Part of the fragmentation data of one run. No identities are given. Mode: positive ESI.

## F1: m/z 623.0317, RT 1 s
strong (>30%): 623.0306 540.0052 477.9891 558.0148
medium (5-30%): 455.9892 415.9736 393.9706 413.9739 331.9520 351.9605

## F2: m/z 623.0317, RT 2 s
strong (>30%): 540.0049 623.0307 558.0121
medium (5-30%): 393.9697 477.9886 455.9885 475.9915 415.9734 413.9767 457.9799

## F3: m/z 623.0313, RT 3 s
strong (>30%): 540.0046 623.0333 477.9901 475.9918
medium (5-30%): 558.0168 455.9897 393.9706 415.9700 541.0082 331.9572

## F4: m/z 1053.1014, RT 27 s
strong (>30%): 922.0085 923.0164
medium (5-30%): 924.0012 138.0904 204.0833 937.2379 86.0984 488.2714 922.1910

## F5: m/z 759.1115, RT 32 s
strong (>30%): 622.0264 121.0654
medium (5-30%): 138.0918 623.0339 122.0656 103.0555 621.0557 621.7891 624.0250 568.0710

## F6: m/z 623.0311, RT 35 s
strong (>30%): 540.0039 623.0313 558.0191 477.9899
medium (5-30%): 475.9921 413.9745 393.9710 455.9870 331.9546 415.9744

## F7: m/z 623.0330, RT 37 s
strong (>30%): 540.0056 623.0337 477.9901 455.9851
medium (5-30%): 558.0170 393.9690 415.9733 475.9922 478.9900 413.9764

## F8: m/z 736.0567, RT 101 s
strong (>30%): 644.0132
medium (5-30%): 645.0213 442.8802 551.8092 115.0337 534.7836 527.0475 601.8619 440.1235 554.9250

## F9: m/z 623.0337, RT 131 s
strong (>30%): 623.0314 540.0065 477.9894 558.0164
medium (5-30%): 393.9715 475.9946 455.9894 351.9596 413.9776 395.9690

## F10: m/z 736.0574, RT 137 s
strong (>30%): 644.0109
medium (5-30%): 645.0194 115.0402 294.9604 555.7922 506.5060 263.0482 646.0075 681.1528 475.9122

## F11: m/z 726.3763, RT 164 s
strong (>30%): 455.2240 456.2287
medium (5-30%): 726.3774 256.1266 708.3709 439.1875 195.0747 596.2823 323.1694 369.2125

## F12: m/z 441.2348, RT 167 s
strong (>30%): 233.0688 197.1295 227.1032 127.0867
medium (5-30%): 155.0806 169.1306 213.0827 327.1756 308.1684 212.1019

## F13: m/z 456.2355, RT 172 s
strong (>30%): 217.1185 215.1371 197.1258
medium (5-30%): 127.0869 189.0886 342.1766 156.0767 245.1142 166.0965 285.1666

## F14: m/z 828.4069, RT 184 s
strong (>30%): 488.1994 587.2631
medium (5-30%): 489.2041 242.1521 828.4064 211.7567 341.1413 374.1187 698.2864 588.2681

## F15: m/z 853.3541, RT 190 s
strong (>30%): 407.1911
medium (5-30%): 429.1611 166.0915 239.1132 401.1627 431.1746 447.1747 85.8850 361.1565 213.0923

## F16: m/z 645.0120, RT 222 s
strong (>30%): 443.2457 415.1767 302.2597 86.1005 492.2073 328.3065 360.1559 136.0659 223.0933 403.1238

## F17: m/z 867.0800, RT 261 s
strong (>30%): 246.0616 644.0068
medium (5-30%): 288.9888 645.0048 569.0381 231.0909 410.0335 624.0567 184.9865 504.2621

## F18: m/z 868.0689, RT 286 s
strong (>30%): 247.0473 644.0106
medium (5-30%): 163.0695 547.0446 100.9469 164.9304 129.0676 123.0928 267.1359 533.1625

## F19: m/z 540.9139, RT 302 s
strong (>30%): 381.0309 352.9496 379.0315 354.9469 540.9101 210.0676
medium (5-30%): 380.0366 538.9137 382.0363 152.9975

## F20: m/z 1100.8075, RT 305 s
strong (>30%): 562.8926 560.8979 540.9136 542.9085 564.8948
medium (5-30%): 541.9150 563.8976 561.9021 543.9111 538.9116

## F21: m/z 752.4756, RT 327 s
strong (>30%): 266.1516 267.1546
medium (5-30%): 268.1623 509.3116 231.0912 284.1613 208.0702 387.2194 393.7162 168.0106

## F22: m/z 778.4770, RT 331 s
strong (>30%): 260.1636 261.1680
medium (5-30%): 262.1669 180.1385 260.1212 653.0079 133.8512 415.2019 532.3909 157.0489

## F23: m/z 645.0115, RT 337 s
strong (>30%): 260.1638
medium (5-30%): 409.1615 261.1693 333.1976 229.1130 115.0465 233.0442 283.9724 151.0074 245.1974

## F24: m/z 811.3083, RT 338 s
strong (>30%): 425.1356 426.1407
medium (5-30%): 427.1337 409.1667 239.0792 293.9165
weak (<5%): 285.1831 184.0751 321.0283 724.9633

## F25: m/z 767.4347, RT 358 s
strong (>30%): 453.1884 454.1933
medium (5-30%): 337.2363 455.1849 341.2982 335.2306
weak (<5%): 449.1115 97.0996 266.1523 475.1132

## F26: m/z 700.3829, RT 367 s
strong (>30%): 286.1794
medium (5-30%): 287.1828 437.1917 268.2656 284.2008 288.1923 285.1525
weak (<5%): 215.1047 251.0210 509.0405

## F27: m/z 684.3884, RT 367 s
strong (>30%): 270.1854
medium (5-30%): 271.1873 268.1684 437.1917 269.1763 272.1893
weak (<5%): 438.1935 235.2401 270.2342 199.0992

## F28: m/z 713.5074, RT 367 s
strong (>30%): 299.3049 282.2802
medium (5-30%): 300.3080 280.2615 438.1982 301.3033 297.2876 437.1937
weak (<5%): 89.1163 281.2736

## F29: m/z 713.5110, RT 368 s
strong (>30%): 299.3058
medium (5-30%): 282.2780 300.3065 437.1964 280.2579 117.0935 283.2813 296.1993 115.0786 300.3404

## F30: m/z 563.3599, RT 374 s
strong (>30%): 294.1832 292.1659
medium (5-30%): 295.1854 293.1731 273.1982 272.2076 288.2008 284.2037 278.8871 114.0742

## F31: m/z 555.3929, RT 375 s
strong (>30%): 272.2000 284.2003 270.1851 288.1939
medium (5-30%): 285.2025 273.2060 271.1923 140.0905 289.2054 265.1026

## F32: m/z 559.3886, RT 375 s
strong (>30%): 272.2009 288.1951
medium (5-30%): 289.1988 270.1853 273.2036 274.2108 294.1822 285.2053 271.1891 292.1662

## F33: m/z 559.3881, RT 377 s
strong (>30%): 288.1947 272.2003 270.1844
medium (5-30%): 273.2030 289.1980 271.1867 274.2059 290.1980 269.7769
weak (<5%): 131.0032

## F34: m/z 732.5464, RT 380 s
strong (>30%): 184.0736
medium (5-30%): 367.2793 619.5071 233.1688 329.1859 314.0855 175.1316 633.0529 160.0452 343.1331

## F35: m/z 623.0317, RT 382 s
strong (>30%): 623.0325 540.0060 477.9896 558.0178
medium (5-30%): 393.9677 455.9835 351.9612 331.9529 411.9881 395.9710

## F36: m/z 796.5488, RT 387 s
strong (>30%): 796.5446 111.1149 204.0889 659.9710 438.2072 295.1618
medium (5-30%): 451.1961 486.7625 781.7789 535.0505

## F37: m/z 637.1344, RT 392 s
strong (>30%): 260.1633 294.9472 175.0597 537.0928 536.0887 282.2782 298.2175
medium (5-30%): 492.1139 333.9859 534.1024

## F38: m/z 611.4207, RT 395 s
strong (>30%): 298.2154 314.2118 315.2146 299.2185
medium (5-30%): 296.2011 316.2251 283.2930 264.2747 140.0646 282.2777

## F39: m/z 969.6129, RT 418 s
strong (>30%): 673.3762 674.3796
medium (5-30%): 675.3732 695.3599 674.4896 135.1168 204.0922 878.3250 133.0361 194.1159

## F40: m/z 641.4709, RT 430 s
strong (>30%): 343.2211 344.2256
medium (5-30%): 242.2805 236.1102 384.2405 227.2004 227.1465 409.1930 313.3636 329.1497

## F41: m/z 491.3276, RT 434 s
strong (>30%): 491.3272 95.0848
medium (5-30%): 237.1023 238.0999 338.1675 212.0933 353.3038 179.1051 265.1707 197.0713

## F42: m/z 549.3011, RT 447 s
strong (>30%): 379.1695
medium (5-30%): 319.2235 104.9913 133.0866 380.1753 362.2224 233.1101 286.1846 393.1248 402.2900

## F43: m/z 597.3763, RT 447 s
strong (>30%): 319.2233
medium (5-30%): 320.2280 595.3809 153.1277 194.1935 260.1673 241.0566 301.1384 243.0668 486.3197

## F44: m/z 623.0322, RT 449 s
strong (>30%): 540.0027 623.0310 319.2229 477.9897
medium (5-30%): 415.9709 320.2277 558.0165 475.9924 393.9707 455.9857

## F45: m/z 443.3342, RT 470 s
strong (>30%): 443.3330
medium (5-30%): 283.2662 441.4062 102.0966 284.2704 223.1112 435.0551 352.2924 440.4095 243.2189

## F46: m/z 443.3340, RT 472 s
strong (>30%): 443.3340
medium (5-30%): 283.2623 341.3270 272.2250 129.0586 95.0461 284.2592 430.4525 142.9756 241.1925

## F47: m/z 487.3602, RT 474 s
strong (>30%): 487.3614
medium (5-30%): 137.0673 206.1138 263.0258 260.1548 458.3073 248.0073 319.1935 132.0865 251.0909

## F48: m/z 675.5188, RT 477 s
strong (>30%): 321.2390 377.2672 322.2442
medium (5-30%): 381.2578 378.2704 577.5156 217.1947 319.2232 153.0517 242.1691

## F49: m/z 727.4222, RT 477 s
strong (>30%): 377.2659 727.4225
medium (5-30%): 378.2743 315.1038 531.2788 435.3094 435.3522 184.0775 374.2495 436.3122

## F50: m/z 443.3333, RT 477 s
strong (>30%): 443.3318
medium (5-30%): 183.0640 257.2228 441.3788 182.9484 340.3254 86.0710 137.1000 202.1037 338.3777

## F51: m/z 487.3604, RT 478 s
strong (>30%): 487.3602
medium (5-30%): 288.2028 111.0481 349.2957 95.0869 278.1213 93.0702 285.1836 121.9510 319.2292

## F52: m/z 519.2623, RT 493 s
strong (>30%): 519.2602
medium (5-30%): 363.1725 364.1824 307.1108 119.0902 365.2334 185.0803 185.0114 409.2623 155.0059

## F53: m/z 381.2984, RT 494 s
strong (>30%): 172.0790 379.3123 381.3024
medium (5-30%): 159.0664 144.1406 186.0900 82.9718 109.1023 326.2466 198.2006

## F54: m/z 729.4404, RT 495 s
strong (>30%): 729.4375 184.0737
medium (5-30%): 591.5339 315.1055 437.3250 531.2759 184.1028 583.3887 592.5405 438.4545

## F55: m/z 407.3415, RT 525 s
strong (>30%): 407.3405
medium (5-30%): 184.0723 182.0846 264.2709 124.9990 178.0716 149.0256 195.0892 212.0807 209.1123

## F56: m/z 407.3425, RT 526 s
strong (>30%): 407.3423
medium (5-30%): 182.0830 264.2669 243.2063 156.1386 184.9541 124.9967 209.1324 243.0792 351.2333

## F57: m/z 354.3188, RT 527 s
strong (>30%): 184.0731 172.0777 103.0609 159.0717 194.0051 147.0810 244.7775 173.0882 100.0660 97.0455

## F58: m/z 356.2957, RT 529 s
strong (>30%): 356.2952
medium (5-30%): 119.0725 131.0762 172.0698 295.8418 242.1535 111.0668 147.1244 101.0427 264.2714

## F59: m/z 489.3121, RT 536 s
strong (>30%): 489.3098
medium (5-30%): 307.1299 251.0570 487.4650 212.0635 133.1005 359.2024 212.0944 369.3664 95.0888

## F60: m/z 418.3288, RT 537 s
strong (>30%): 418.3281 321.0086
medium (5-30%): 289.0107 120.0485 95.0879 227.0776 122.0606 133.1004 109.1042 144.0973

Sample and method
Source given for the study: Homo sapiens
Instrument: maXis
Preparation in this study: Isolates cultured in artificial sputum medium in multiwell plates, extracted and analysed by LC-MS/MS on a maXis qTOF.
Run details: medium: artificial sputum medium; material: culture
Study: CF Strains ASM Media
